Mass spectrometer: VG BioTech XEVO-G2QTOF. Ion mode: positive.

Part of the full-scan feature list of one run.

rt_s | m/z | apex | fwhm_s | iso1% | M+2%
69 | 187.939 | 3.5e2 | 3 | - | -
70 | 113.963 | 4.5e2 | 1 | - | -
70 | 309.090 | 3.7e2 | 1 | - | -
70 | 323.158 | 3.8e2 | 1 | - | -
70 | 299.937 | 3.3e2 | 1 | - | -
70 | 128.950 | 3.6e2 | 2 | - | -
70 | 158.962 | 5.3e2 | 7 | - | -
70 | 421.978 | 3.4e2 | 1 | - | -
70 | 158.959 | 3.7e2 | 1 | - | -
70 | 394.992 | 3.4e2 | 1 | 38 | -
70 | 336.980 | 3.3e2 | 1 | - | -
71 | 95.016 | 4.0e2 | 1 | - | -
71 | 335.939 | 3.5e2 | 2 | - | -
71 | 202.955 | 3.2e2 | 2 | - | -
71 | 141.018 | 8.0e2 | 4 | - | -
71 | 174.076 | 6.0e2 | 4 | - | -
71 | 95.012 | 5.6e2 | 3 | - | -
71 | 343.914 | 6.2e2 | 3 | - | -
71 | 309.097 | 4.3e2 | 1 | - | -
71 | 130.052 | 3.9e2 | 1 | - | -
71 | 299.934 | 3.5e2 | 1 | - | -
71 | 287.980 | 4.7e2 | 1 | - | -
72 | 335.942 | 5.8e2 | 1 | 21 | -
72 | 492.894 | 3.4e2 | 1 | - | -
72 | 407.031 | 3.7e2 | 1 | - | -
72 | 391.979 | 5.2e2 | 1 | - | -
72 | 130.967 | 3.4e2 | 1 | - | -
72 | 187.942 | 4.3e2 | 1 | - | -
72 | 242.983 | 3.6e2 | 4 | - | -
72 | 124.038 | 4.7e2 | 1 | - | -
72 | 140.007 | 4.4e2 | 1 | - | -
72 | 439.970 | 3.2e2 | 2 | - | -
72 | 128.072 | 3.4e2 | 1 | - | -
73 | 72.081 | 5.3e2 | 1 | - | -
73 | 215.013 | 5.1e2 | 2 | - | -
73 | 287.982 | 4.2e2 | 2 | - | -
73 | 299.931 | 3.4e2 | 1 | - | -
73 | 435.973 | 3.6e2 | 1 | - | -
73 | 682.916 | 3.9e2 | 1 | - | -
73 | 391.988 | 6.5e2 | 4 | - | -
73 | 347.978 | 4.2e2 | 1 | - | -
73 | 344.925 | 3.3e2 | 2 | - | -
73 | 439.982 | 5.0e2 | 2 | - | -
73 | 130.050 | 4.8e2 | 2 | - | -
74 | 215.017 | 6.7e2 | 5 | - | -
74 | 256.082 | 5.1e2 | 2 | - | -
74 | 158.017 | 3.6e2 | 3 | - | -
74 | 124.040 | 5.2e2 | 3 | - | -
74 | 193.034 | 4.0e2 | 3 | - | -
74 | 242.980 | 4.0e2 | 2 | - | -
74 | 246.954 | 4.2e2 | 3 | - | -
74 | 309.100 | 3.2e2 | 1 | - | -
74 | 130.022 | 7.4e2 | 6 | - | -
74 | 407.031 | 4.4e2 | 3 | - | -
74 | 130.122 | 5.2e2 | 4 | - | -
75 | 335.942 | 5.9e2 | 1 | - | -
75 | 179.048 | 4.2e2 | 3 | - | -
75 | 492.907 | 3.2e2 | 1 | - | -
75 | 435.978 | 4.4e2 | 3 | - | -
75 | 344.927 | 3.6e2 | 1 | - | -
75 | 187.986 | 3.7e2 | 1 | - | -
75 | 98.984 | 3.4e2 | 1 | - | -
75 | 309.094 | 4.8e2 | 1 | - | -
75 | 202.954 | 3.9e2 | 2 | - | -
76 | 682.906 | 3.7e2 | 1 | - | -
76 | 395.989 | 3.7e2 | 1 | - | -
76 | 439.981 | 5.2e2 | 1 | - | -
76 | 391.969 | 4.2e2 | 1 | - | -
76 | 287.983 | 3.9e2 | 2 | - | -
77 | 347.980 | 3.8e2 | 1 | - | -
77 | 407.030 | 3.2e2 | 1 | - | -
77 | 70.065 | 6.1e2 | 2 | - | -
77 | 287.977 | 3.3e2 | 1 | - | -
78 | 129.110 | 4.3e2 | 2 | - | -
78 | 172.061 | 3.9e2 | 2 | - | -
78 | 335.975 | 5.1e2 | 1 | - | -
78 | 233.060 | 4.3e2 | 1 | - | -
78 | 143.950 | 3.2e2 | 3 | - | -
78 | 407.032 | 3.8e2 | 2 | - | -
78 | 212.005 | 3.3e2 | 1 | - | -
79 | 193.034 | 4.5e2 | 2 | - | -
79 | 187.941 | 3.9e2 | 2 | - | -
79 | 335.983 | 3.5e2 | 1 | - | -
79 | 343.910 | 3.3e2 | 3 | - | -
79 | 158.961 | 5.6e2 | 1 | - | -
80 | 263.953 | 4.3e2 | 1 | - | -
80 | 142.123 | 7.8e2 | 3 | 19 | -
80 | 391.984 | 4.7e2 | 2 | - | -
80 | 287.981 | 4.2e2 | 3 | - | -
80 | 343.915 | 3.6e2 | 1 | - | -
80 | 439.984 | 5.6e2 | 1 | - | -
80 | 440.983 | 3.3e2 | 1 | - | -
81 | 335.940 | 4.5e2 | 5 | - | -
81 | 215.011 | 4.1e2 | 1 | - | -
81 | 394.991 | 8.9e2 | 1 | - | -
81 | 439.978 | 4.6e2 | 1 | - | -
81 | 233.061 | 8.2e2 | 2 | - | -
81 | 391.992 | 5.0e2 | 1 | - | -
81 | 242.983 | 4.6e2 | 5 | - | -
81 | 130.969 | 3.3e2 | 2 | - | -
81 | 335.950 | 3.2e2 | 1 | - | -
82 | 287.980 | 4.8e2 | 1 | - | -
82 | 251.069 | 3.3e2 | 1 | - | -
82 | 128.108 | 3.4e2 | 2 | - | -
82 | 439.986 | 3.9e2 | 1 | - | -
82 | 407.032 | 4.6e2 | 2 | - | -
82 | 682.916 | 3.5e2 | 1 | - | -
82 | 409.024 | 3.4e2 | 1 | - | -
83 | 158.959 | 3.8e2 | 2 | - | -
83 | 180.051 | 4.6e2 | 0 | - | -
83 | 347.978 | 3.4e2 | 1 | - | -
83 | 158.962 | 5.8e2 | 3 | - | -
83 | 439.981 | 4.9e2 | 1 | - | -
83 | 340.082 | 3.6e2 | 1 | - | -
83 | 68.997 | 3.3e2 | 1 | - | -
83 | 682.907 | 3.2e2 | 1 | - | -
84 | 407.035 | 4.9e2 | 3 | - | -
85 | 251.070 | 4.4e2 | 1 | - | -
85 | 391.986 | 5.7e2 | 3 | - | -
85 | 439.984 | 5.7e2 | 1 | - | -
85 | 335.942 | 5.0e2 | 2 | - | -
85 | 142.122 | 3.9e2 | 2 | - | -
85 | 335.939 | 4.7e2 | 2 | - | -
85 | 242.984 | 4.0e2 | 1 | - | -
85 | 158.961 | 3.6e2 | 1 | - | -
85 | 251.075 | 3.9e2 | 2 | - | -
85 | 193.038 | 3.8e2 | 2 | - | -
85 | 435.983 | 3.5e2 | 1 | - | -
85 | 180.051 | 3.3e2 | 3 | - | -
85 | 682.912 | 4.6e2 | 2 | - | -
86 | 187.987 | 3.7e2 | 1 | - | -
86 | 391.990 | 7.6e2 | 1 | - | -
87 | 435.981 | 4.6e2 | 2 | - | -
87 | 682.913 | 4.4e2 | 1 | - | -
87 | 198.150 | 6.5e2 | 2 | - | -
87 | 187.986 | 3.3e2 | 1 | - | -
87 | 395.990 | 5.7e2 | 5 | - | -
87 | 287.979 | 3.6e2 | 1 | - | -
88 | 148.061 | 5.3e2 | 2 | - | -
88 | 140.005 | 8.3e2 | 1 | - | -
88 | 242.982 | 4.5e2 | 3 | - | -
88 | 310.090 | 5.3e2 | 0 | - | -
88 | 172.097 | 5.6e2 | 7 | - | -
88 | 395.985 | 5.6e2 | 1 | - | -
89 | 440.983 | 7.5e2 | 6 | - | -
89 | 409.021 | 6.5e2 | 2 | - | -
89 | 682.910 | 6.0e2 | 1 | - | -
89 | 347.979 | 5.7e2 | 1 | - | -
89 | 435.980 | 6.6e2 | 2 | - | -
89 | 68.997 | 4.8e2 | 7 | - | -
89 | 874.927 | 3.8e2 | 1 | - | -
89 | 68.999 | 4.0e2 | 1 | - | -
89 | 335.943 | 4.7e2 | 1 | - | -
89 | 874.943 | 4.2e2 | 2 | - | -
89 | 246.955 | 3.2e2 | 5 | - | -
89 | 407.032 | 7.2e2 | 6 | - | -
89 | 409.028 | 5.3e2 | 3 | - | -
89 | 682.918 | 5.3e2 | 3 | 56 | -
89 | 232.990 | 4.0e2 | 2 | - | -
89 | 308.021 | 3.5e2 | 1 | - | -
90 | 874.960 | 3.3e2 | 1 | - | -
90 | 395.992 | 4.3e2 | 2 | - | -
90 | 212.008 | 8.1e2 | 6 | - | -
90 | 407.030 | 7.0e2 | 1 | - | -
90 | 190.072 | 4.8e2 | 3 | - | -
90 | 112.011 | 3.5e2 | 4 | - | -
91 | 436.982 | 3.6e2 | 1 | - | -
91 | 435.982 | 4.0e2 | 2 | - | -
91 | 439.988 | 6.1e2 | 1 | - | -
91 | 148.060 | 6.6e2 | 1 | - | -
91 | 395.986 | 4.0e2 | 2 | - | -
91 | 187.940 | 3.4e2 | 2 | - | -
91 | 874.954 | 3.7e2 | 1 | - | -
92 | 435.975 | 4.9e2 | 1 | - | -
92 | 682.921 | 3.5e2 | 2 | - | -
92 | 176.027 | 3.2e2 | 1 | - | -
92 | 142.123 | 3.6e2 | 3 | - | -
92 | 242.983 | 3.3e2 | 1 | - | -
92 | 391.985 | 5.8e2 | 1 | - | -
92 | 440.976 | 4.2e2 | 1 | - | -
93 | 200.164 | 3.2e2 | 1 | - | -
93 | 148.060 | 6.1e2 | 8 | - | -
93 | 391.994 | 3.8e2 | 1 | - | -
93 | 182.081 | 5.7e2 | 5 | - | -
93 | 439.974 | 4.2e2 | 3 | - | -
93 | 335.942 | 5.3e2 | 8 | - | -
93 | 212.008 | 5.1e2 | 3 | - | -
93 | 440.987 | 4.5e2 | 1 | - | -
93 | 287.983 | 4.5e2 | 6 | - | -
93 | 190.074 | 5.4e2 | 2 | - | -
94 | 394.993 | 5.0e2 | 3 | - | -
94 | 263.959 | 4.5e2 | 1 | - | -
94 | 182.085 | 5.0e2 | 2 | - | -
94 | 287.979 | 4.5e2 | 2 | - | -
94 | 198.150 | 3.4e2 | 6 | - | -
96 | 172.061 | 4.1e2 | 2 | - | -
96 | 142.123 | 4.8e2 | 2 | - | -
96 | 198.146 | 4.4e2 | 0 | - | -
97 | 130.025 | 3.3e2 | 1 | - | -
97 | 172.065 | 3.5e2 | 1 | - | -
97 | 128.951 | 3.3e2 | 4 | - | -
97 | 438.979 | 7.6e2 | 2 | - | -
98 | 263.957 | 5.9e2 | 5 | - | -
98 | 291.952 | 9.0e2 | 3 | - | -
98 | 175.027 | 4.5e2 | 1 | - | -
99 | 198.150 | 5.2e2 | 2 | - | -
99 | 190.068 | 4.3e2 | 1 | - | -
99 | 335.949 | 3.9e2 | 2 | - | -
99 | 198.146 | 3.6e2 | 2 | 18 | -
99 | 438.984 | 3.5e2 | 1 | - | -
100 | 291.948 | 5.6e2 | 1 | - | -
100 | 202.954 | 3.3e2 | 3 | - | -
101 | 291.957 | 4.4e2 | 1 | - | -
101 | 291.952 | 6.5e2 | 4 | - | -
102 | 437.969 | 3.3e2 | 3 | - | -
102 | 308.089 | 7.5e2 | 0 | - | -
102 | 230.988 | 4.2e2 | 3 | - | -
102 | 186.957 | 4.1e2 | 6 | - | -
102 | 202.953 | 3.7e2 | 2 | - | -
102 | 135.945 | 3.6e2 | 2 | - | -
102 | 230.994 | 3.2e2 | 1 | - | -
102 | 263.958 | 4.2e2 | 1 | - | -
102 | 437.976 | 3.8e2 | 1 | - | -
103 | 319.983 | 3.6e2 | 1 | - | -
103 | 198.143 | 3.9e2 | 1 | - | -
104 | 184.983 | 3.3e2 | 1 | - | -
104 | 157.016 | 6.6e2 | 1 | - | -
104 | 190.071 | 8.6e2 | 3 | - | -
104 | 319.985 | 4.5e2 | 1 | - | -
104 | 308.091 | 8.2e2 | 2 | - | -
104 | 172.060 | 6.6e2 | 4 | - | -
104 | 287.980 | 3.3e2 | 1 | - | -
104 | 242.983 | 3.2e2 | 2 | - | -
104 | 148.060 | 6.7e2 | 1 | - | -
105 | 157.009 | 4.8e2 | 1 | - | -
105 | 289.975 | 3.5e2 | 3 | - | -
105 | 200.167 | 3.4e2 | 1 | - | -
106 | 230.984 | 5.0e2 | 1 | - | -
106 | 308.091 | 7.2e2 | 3 | - | -
106 | 148.062 | 3.3e2 | 1 | - | -
106 | 148.058 | 4.0e2 | 1 | - | -
106 | 147.030 | 5.5e2 | 2 | - | -
106 | 183.086 | 4.5e2 | 1 | - | -
106 | 241.155 | 3.8e2 | 3 | - | -
107 | 175.086 | 3.7e2 | 2 | - | -
107 | 217.951 | 3.4e2 | 1 | - | -
107 | 136.075 | 7.8e2 | 3 | 8 | -
107 | 189.955 | 4.3e2 | 1 | - | -
107 | 213.979 | 4.2e2 | 1 | - | -
107 | 113.964 | 3.3e2 | 6 | - | -
107 | 130.053 | 3.7e2 | 1 | - | -
107 | 230.990 | 3.9e2 | 1 | - | -
107 | 221.092 | 4.6e2 | 3 | - | -
107 | 230.981 | 3.4e2 | 2 | - | -
108 | 147.027 | 4.2e2 | 1 | - | -
108 | 163.040 | 4.3e2 | 3 | - | -
108 | 165.056 | 8.3e2 | 1 | - | -
108 | 251.136 | 4.7e2 | 1 | - | -
109 | 307.082 | 5.8e2 | 5 | - | -
109 | 221.088 | 3.5e2 | 1 | - | -
109 | 147.029 | 3.8e2 | 5 | - | -
109 | 138.091 | 7.0e2 | 3 | - | -
110 | 201.955 | 3.8e2 | 3 | - | -
110 | 202.952 | 4.0e2 | 1 | - | -
110 | 291.954 | 3.5e2 | 1 | - | -
111 | 133.105 | 5.8e2 | 4 | 12 | -
111 | 251.141 | 4.6e2 | 2 | - | -
111 | 242.144 | 3.9e2 | 1 | - | -
111 | 169.977 | 3.5e2 | 2 | - | -
111 | 291.951 | 4.2e2 | 2 | - | -
112 | 136.063 | 3.2e2 | 3 | - | -
112 | 308.086 | 3.4e2 | 1 | - | -
113 | 136.060 | 3.3e2 | 1 | - | -
113 | 242.981 | 4.7e2 | 1 | - | -
113 | 142.120 | 3.5e2 | 1 | - | -
114 | 241.157 | 3.3e2 | 1 | - | -
114 | 169.974 | 3.3e2 | 0 | - | -
114 | 157.011 | 4.0e2 | 1 | - | -
114 | 113.964 | 3.4e2 | 1 | - | -
115 | 203.188 | 5.0e2 | 1 | - | -
115 | 203.182 | 7.1e2 | 3 | - | -
115 | 142.121 | 6.7e2 | 1 | - | -
115 | 284.103 | 4.4e2 | 1 | - | -
116 | 186.953 | 4.1e2 | 1 | - | -
116 | 142.124 | 5.5e2 | 3 | - | -
116 | 202.954 | 3.4e2 | 1 | - | -
116 | 269.145 | 4.0e2 | 1 | - | -
116 | 202.950 | 5.3e2 | 2 | - | -
117 | 169.977 | 3.2e2 | 1 | - | -
117 | 182.986 | 5.6e2 | 1 | - | -
117 | 186.957 | 5.8e2 | 8 | - | -
118 | 476.133 | 3.7e2 | 1 | - | -
118 | 308.095 | 3.2e2 | 1 | - | -
118 | 204.984 | 3.8e2 | 2 | - | -
118 | 116.052 | 3.5e2 | 3 | - | -
119 | 146.165 | 4.4e2 | 1 | - | -
119 | 232.981 | 4.0e2 | 1 | - | -
119 | 186.960 | 4.1e2 | 1 | - | -
120 | 147.029 | 3.8e2 | 2 | - | -
120 | 221.094 | 3.7e2 | 0 | - | -
120 | 113.964 | 3.3e2 | 3 | - | -
120 | 182.985 | 5.8e2 | 4 | - | -
120 | 308.092 | 4.1e2 | 2 | - | -
120 | 175.086 | 4.8e2 | 2 | - | -
120 | 169.977 | 4.1e2 | 1 | - | -
121 | 184.981 | 3.2e2 | 1 | - | -
121 | 242.984 | 4.0e2 | 1 | - | -
121 | 110.019 | 3.7e2 | 2 | - | -
121 | 171.993 | 4.3e2 | 5 | - | -
121 | 308.089 | 4.6e2 | 1 | - | -
121 | 221.092 | 7.7e2 | 3 | - | -
121 | 186.956 | 6.9e2 | 4 | - | -
121 | 157.012 | 3.5e2 | 3 | - | -
122 | 308.195 | 8.0e2 | 1 | - | -
122 | 163.087 | 6.5e2 | 2 | - | -
122 | 308.092 | 3.8e2 | 2 | - | -
122 | 128.950 | 6.0e2 | 7 | - | -
123 | 168.101 | 7.9e2 | 3 | 21 | -
123 | 171.991 | 3.7e2 | 2 | - | -
123 | 476.122 | 5.9e2 | 2 | - | -
124 | 182.985 | 5.3e2 | 6 | - | -
125 | 303.084 | 5.7e2 | 3 | - | -
125 | 168.097 | 4.0e2 | 1 | - | -
125 | 130.048 | 3.3e2 | 1 | - | -
125 | 166.085 | 4.1e2 | 0 | - | -
125 | 361.177 | 3.7e2 | 2 | - | -
127 | 308.089 | 3.8e2 | 3 | - | -
127 | 139.000 | 4.0e2 | 3 | - | -
127 | 251.137 | 7.2e2 | 1 | - | -
127 | 538.133 | 3.3e2 | 1 | - | -
128 | 181.064 | 5.4e2 | 3 | - | -
128 | 374.113 | 5.9e2 | 1 | - | -
128 | 607.235 | 3.9e2 | 1 | - | -
129 | 186.952 | 5.2e2 | 1 | - | -
129 | 253.153 | 4.2e2 | 1 | - | -
130 | 127.071 | 6.0e2 | 1 | - | -
130 | 411.075 | 4.7e2 | 1 | - | -
130 | 253.154 | 4.5e2 | 1 | - | -
131 | 242.982 | 3.6e2 | 2 | - | -
131 | 411.069 | 4.1e2 | 1 | - | -
131 | 606.231 | 6.6e2 | 1 | - | -
131 | 164.042 | 5.3e2 | 2 | - | -
131 | 111.019 | 3.8e2 | 1 | - | -
131 | 186.956 | 6.7e2 | 5 | - | -
131 | 411.063 | 4.9e2 | 1 | - | -
131 | 171.995 | 3.5e2 | 2 | - | -
131 | 253.149 | 6.4e2 | 1 | - | -
132 | 193.072 | 3.7e2 | 1 | - | -
132 | 151.073 | 3.2e2 | 1 | - | -
133 | 250.132 | 4.4e2 | 2 | - | -
133 | 232.096 | 4.3e2 | 3 | - | -
133 | 171.992 | 5.2e2 | 1 | - | -
133 | 129.021 | 3.4e2 | 1 | - | -
134 | 202.948 | 3.3e2 | 1 | - | -
134 | 123.044 | 7.1e2 | 3 | - | -
134 | 141.958 | 6.0e2 | 9 | - | -
134 | 605.237 | 7.4e2 | 1 | - | -
135 | 128.951 | 6.8e2 | 4 | - | -
135 | 138.055 | 4.4e2 | 1 | 16 | -
135 | 111.020 | 3.5e2 | 3 | - | -
135 | 202.949 | 3.9e2 | 1 | - | -
135 | 193.072 | 4.0e2 | 1 | - | -
136 | 355.109 | 4.0e2 | 2 | - | -
136 | 193.069 | 3.3e2 | 2 | - | -
136 | 355.099 | 3.8e2 | 1 | - | -
136 | 192.067 | 5.8e2 | 2 | - | -
136 | 168.090 | 4.2e2 | 2 | - | -
136 | 192.064 | 6.0e2 | 1 | - | -
137 | 209.092 | 5.1e2 | 3 | - | -
137 | 605.242 | 5.8e2 | 1 | - | -
137 | 103.054 | 3.7e2 | 2 | - | -
137 | 169.978 | 3.8e2 | 1 | - | -
138 | 209.095 | 3.4e2 | 1 | - | -
138 | 135.067 | 5.4e2 | 2 | - | -
138 | 158.070 | 5.0e2 | 2 | 26 | -
139 | 202.949 | 3.2e2 | 1 | - | -
139 | 237.086 | 6.9e2 | 3 | - | -
139 | 129.055 | 3.8e2 | 2 | - | -
140 | 113.962 | 3.6e2 | 3 | - | -
140 | 169.974 | 3.8e2 | 1 | - | -
140 | 188.036 | 4.2e2 | 2 | - | -
140 | 171.148 | 6.2e2 | 2 | - | -
140 | 188.039 | 4.4e2 | 2 | - | -
141 | 182.985 | 5.8e2 | 5 | - | -
141 | 169.977 | 6.4e2 | 3 | - | -
141 | 171.151 | 5.2e2 | 1 | - | -
141 | 110.018 | 3.6e2 | 1 | - | -
141 | 278.606 | 5.6e2 | 2 | - | -
141 | 154.991 | 3.7e2 | 5 | - | -
142 | 418.167 | 3.2e2 | 1 | - | -
142 | 606.234 | 4.9e2 | 2 | - | -
142 | 158.001 | 3.4e2 | 1 | - | -
142 | 221.093 | 6.0e2 | 4 | - | -
143 | 202.950 | 3.7e2 | 4 | - | -
143 | 606.246 | 3.9e2 | 1 | - | -
143 | 619.235 | 3.4e2 | 1 | - | -
144 | 141.958 | 4.6e2 | 1 | - | -
144 | 221.122 | 5.8e2 | 1 | - | -
144 | 234.114 | 4.1e2 | 1 | - | -
144 | 250.132 | 3.2e2 | 1 | - | -
